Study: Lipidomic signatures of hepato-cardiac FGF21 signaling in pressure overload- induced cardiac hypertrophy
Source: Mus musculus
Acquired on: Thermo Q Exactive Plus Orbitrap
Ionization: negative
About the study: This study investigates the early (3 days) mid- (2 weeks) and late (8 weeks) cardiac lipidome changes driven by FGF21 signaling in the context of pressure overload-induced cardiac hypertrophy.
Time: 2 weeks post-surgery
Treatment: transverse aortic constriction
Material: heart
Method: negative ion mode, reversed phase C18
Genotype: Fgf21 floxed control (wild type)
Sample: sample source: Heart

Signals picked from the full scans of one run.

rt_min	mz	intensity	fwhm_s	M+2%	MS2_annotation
7.70	836.5817	1.3e7	12	14
7.79	786.5298	1.8e6	17	-	PS 36:2, C42H78NO10P [M-H]-
7.79	776.5242	1.7e6	11	14
7.79	913.4537	8.0e5	11	19
7.80	764.5249	3.4e7	11	12	PE 38:5, C43H76NO8P [M-H]-
7.82	864.4496	1.6e6	10	17
7.84	878.5926	8.8e5	11	16	PC 40:6, C48H84NO8P [M+HCOO]-
7.86	862.5973	2.1e6	11	-
7.86	787.5980	3.7e5	10	16
7.88	852.5766	5.5e6	12	15	PC 38:5, C46H82NO8P [M+HCOO]-
7.89	863.6010	1.1e6	11	9
7.91	810.5660	4.0e6	11	14	C44H80NO7P [M+HCOO]-
7.91	895.4428	6.7e5	17	-
7.93	714.5088	2.1e7	11	10	PE 34:2, C39H74NO8P [M-H]-
7.93	814.4337	1.4e6	10	16
7.94	790.5399	2.9e6	11	14	PE 40:6, C45H78NO8P [M-H]-
7.95	790.5609	1.1e6	17	-
7.96	1462.0279	9.7e5	8	44
7.96	159.9743	5.5e5	53	-
7.99	887.5661	6.6e6	9	14
8.00	746.5142	2.1e8	10	13
8.00	911.5662	3.7e5	9	-
8.02	846.4387	1.6e7	12	-
8.02	1494.0327	3.5e6	8	38
8.02	844.4441	8.0e5	12	-
8.06	896.4447	4.1e5	17	-
8.13	876.4492	1.3e6	8	18
8.14	776.5240	1.9e7	8	12
8.17	740.5249	1.8e7	10	11	PE 36:3, C41H76NO8P [M-H]-
8.17	840.5764	2.5e6	11	-
8.17	840.4494	1.5e6	9	14
8.17	854.5925	1.1e6	13	-	PC 38:4, C46H84NO8P [M+HCOO]-
8.20	824.5456	1.7e6	12	-
8.23	870.4604	4.4e5	10	-
8.24	772.5298	8.8e7	11	14
8.24	872.4546	8.9e6	10	19
8.24	899.5665	9.5e5	10	19
8.24	159.9743	5.2e5	7	-
8.26	802.5401	1.0e6	12	-	PE 41:7, C46H78NO8P [M-H]-
8.27	258.9007	4.4e5	27	-
8.28	200.8579	1.3e6	27	-
8.28	922.4614	6.0e5	13	-
8.28	866.5927	5.5e5	13	-	C48H85NO10P-
8.32	158.9742	4.3e6	128	-
8.32	921.4589	1.1e6	12	-
8.39	786.5665	3.1e6	12	14	C43H81NO9P-
8.39	812.5823	1.7e6	15	17	C44H82NO7P [M+HCOO]-
8.39	186.1026	4.7e5	34	-
8.40	748.5300	5.3e6	10	12
8.40	812.5464	1.1e6	14	-
8.40	836.5460	7.4e5	15	16
8.41	766.5310	6.0e5	18	-
8.49	764.5249	6.6e6	18	6	PE 38:5, C43H76NO8P [M-H]-
8.49	838.5978	3.5e6	10	14
8.49	848.5820	7.9e5	9	12
8.50	816.5775	5.5e6	9	13
8.58	761.5346	1.1e6	12	10	PG 35:1, C41H79O10P [M-H]-
8.59	1027.5230	3.7e5	20	-
8.61	854.5929	1.9e6	8	14	PC 38:4, C46H84NO8P [M+HCOO]-
8.61	774.5459	1.5e6	12	15
8.61	798.5452	7.8e5	11	63	C47H78NO7P [M-H]-
8.68	775.5976	4.6e6	11	13
8.68	818.5715	1.6e6	10	16
8.68	788.5815	1.1e6	11	16
8.68	868.5648	3.8e5	11	-
8.69	878.5925	2.1e8	11	16
8.69	722.5139	3.7e7	9	11	C41H74NO7P [M-H]-
8.69	832.5511	1.3e6	14	14
8.74	822.4395	5.1e5	8	-
8.79	904.6084	1.4e6	12	-
8.82	748.5297	3.2e7	10	11	C43H76NO7P [M-H]-
8.82	752.5240	3.3e6	9	13
8.83	905.6116	7.5e5	12	-
8.83	848.4546	7.3e5	9	24
8.83	718.5408	3.7e5	11	-
8.85	766.5401	1.2e6	10	13
8.86	778.5616	4.4e7	12	12
8.90	760.5294	2.4e6	11	-	C44H76NO7P [M-H]-
8.90	897.4584	5.5e5	12	18
8.92	814.5977	6.6e5	12	16
9.07	774.5455	5.6e6	11	12	C45H78NO7P [M-H]-
9.12	801.6144	5.0e6	11	12
9.13	698.5139	1.1e7	9	9	C39H74NO7P [M-H]-
9.15	804.5774	9.0e7	16	13
9.16	744.5565	6.3e5	15	11
9.19	728.5245	1.4e6	11	12	C40H76NO8P [M-H]-
9.19	818.5712	5.9e5	10	15	C47H82NO8P [M-H]-
9.19	173.9250	3.9e5	11	-
9.20	953.5064	4.6e5	19	-
9.24	186.1026	4.4e5	35	-
9.25	760.5296	7.3e6	12	12	C44H76NO7P [M-H]-
9.25	582.5109	5.1e6	8	7
9.25	750.5454	1.5e6	12	-
9.25	159.9743	4.8e5	16	-
9.35	838.5607	5.0e5	24	-
9.40	724.5296	2.4e6	19	-	C41H76NO7P [M-H]-
9.40	863.5654	4.1e5	16	-	PI 36:1, C45H85O13P [M-H]-
9.41	854.5923	5.8e7	13	15	PC 38:4, C46H84NO8P [M+HCOO]-
9.43	794.5706	4.6e5	11	-
9.47	766.5405	5.3e5	21	-
9.52	893.4715	5.3e5	18	-
9.55	888.4719	4.9e5	20	-
9.58	890.4651	9.8e6	18	-
9.58	794.5509	1.7e6	12	-
9.59	790.5404	4.2e8	14	14	C45H78NO8P [M-H]-
9.62	793.5483	1.0e7	14	-
9.62	913.5829	3.9e5	6	-
9.63	880.6082	7.8e6	16	-
9.63	892.4704	1.9e6	18	-
9.66	816.5556	8.4e6	6	15	PE 42:7, C47H80NO8P [M-H]-
9.66	788.5461	2.1e6	11	-
9.66	882.6143	1.4e6	15	-
9.66	916.4818	3.7e5	6	-
9.68	200.8579	4.2e5	6	-
9.69	690.5088	9.5e5	7	-	PE 32:0, C37H74NO8P [M-H]-
9.70	608.5268	1.1e6	8	9
9.71	774.5458	4.4e5	9	-
9.72	736.5300	3.9e5	7	-
9.73	939.4698	8.2e5	8	20
9.73	892.6086	5.8e5	8	13	PC 41:6, C49H86NO8P [M+HCOO]-
9.73	750.5360	4.3e5	13	-
9.75	159.9744	4.9e5	32	-
9.79	748.5296	3.5e6	12	-
9.80	766.5404	8.2e5	10	-
9.84	862.5976	2.1e6	11	16
9.85	775.5505	2.8e6	12	13	PG 36:1, C42H81O10P [M-H]-
9.86	830.5934	7.0e7	12	14	PC 36:2, C44H84NO8P [M+HCOO]-
9.86	724.5297	8.7e5	11	-
9.86	770.5724	4.7e5	13	14
9.88	979.5226	4.3e5	19	-
9.91	778.5404	3.7e5	10	13
9.94	716.5248	5.4e6	15	10	PE 34:1, C39H76NO8P [M-H]-
9.94	856.6084	1.8e6	14	-	PC 38:3, C46H86NO8P [M+HCOO]-
10.10	736.5300	8.3e5	11	11
10.11	915.4696	1.1e6	21	-
10.14	892.6085	3.7e6	13	17	PC 41:6, C49H86NO8P [M+HCOO]-
10.15	789.6135	1.4e6	14	13	SM 37:1;O2, C42H85N2O6P [M+HCOO]-
10.19	762.5461	5.2e5	13	-
10.24	766.5405	1.4e8	11	13
10.24	866.4653	7.8e6	12	18
10.24	864.4708	4.1e5	11	-
10.24	762.5673	4.0e5	23	-
10.32	892.4815	7.9e5	6	19
10.35	792.5564	1.7e7	10	13	PE 40:5, C45H80NO8P [M-H]-
10.36	200.8580	1.2e6	23	-
10.40	941.4852	4.9e5	9	23
10.42	792.5755	5.2e5	6	-
10.44	864.6139	8.6e5	13	17	C49H87NO9P-
10.47	258.9009	4.1e5	16	-
10.49	804.5566	1.9e6	12	12	PE 41:6, C46H80NO8P [M-H]-
10.51	342.8559	4.0e5	10	-
10.52	788.5826	2.1e6	11	13
10.52	818.5928	1.8e6	20	12
10.52	906.6248	7.8e5	11	20	PC 42:6, C50H88NO8P [M+HCOO]-
10.58	159.9744	4.5e5	26	-
10.59	891.4694	8.6e5	10	15
10.60	880.6085	5.0e6	12	15
10.64	815.6296	8.0e5	13	-	SM 39:2;O2, C44H87N2O6P [M+HCOO]-
10.65	764.5823	1.0e6	16	14
10.66	742.5408	4.6e7	12	11
10.68	856.6082	4.3e6	15	14	PC 38:3, C46H86NO8P [M+HCOO]-
10.68	1486.0859	4.4e5	9	-
10.69	842.4653	3.3e6	10	15
10.75	750.5448	3.4e6	11	11
10.75	768.5568	1.2e6	13	18
10.75	159.9745	4.5e5	3	-
10.76	774.5455	1.1e8	11	13
10.76	596.5265	1.7e6	11	-
10.78	874.4705	9.9e6	11	18
10.78	872.4765	5.4e5	10	-
10.79	597.5300	7.0e5	11	-
10.84	800.5610	2.7e6	10	17
10.84	780.5545	6.4e5	11	-
10.85	923.4747	9.9e5	15	20
10.92	804.5566	1.1e7	11	14	PE 41:6, C46H80NO8P [M-H]-
10.95	953.4854	4.6e5	9	21
11.01	868.6089	1.4e6	16	17	PC 39:4, C47H86NO8P [M+HCOO]-
11.02	790.5982	1.8e6	24	-
11.06	791.6016	8.4e5	23	-
11.10	258.9010	1.1e6	10	-
11.14	674.5141	6.8e5	11	10
11.26	215.8454	4.3e5	24	-
11.26	752.5616	4.2e5	11	-
11.27	780.5562	6.3e5	13	15
11.28	776.5616	3.5e6	12	12
11.31	258.9010	1.4e6	15	-
11.32	200.8581	4.0e6	37	-
11.32	198.8636	4.0e5	38	-
11.33	201.8582	8.7e5	37	-
11.42	941.4851	8.2e5	12	-
11.43	701.5331	1.7e6	15	4
11.44	792.5566	1.9e7	13	14	PE 40:5, C45H80NO8P [M-H]-
11.44	892.4817	4.0e5	11	-
11.46	700.5299	4.1e6	15	-	C39H76NO7P [M-H]-
11.46	942.4875	4.3e5	13	-
11.46	174.9550	4.1e5	193	-
11.49	768.5562	5.3e6	12	12	PE 38:3, C43H80NO8P [M-H]-
11.49	844.6084	1.5e6	15	15	PC 37:2, C45H86NO8P [M+HCOO]-
11.53	258.9009	9.9e5	11	-
11.63	750.5456	1.5e7	11	12	C43H78NO7P [M-H]-
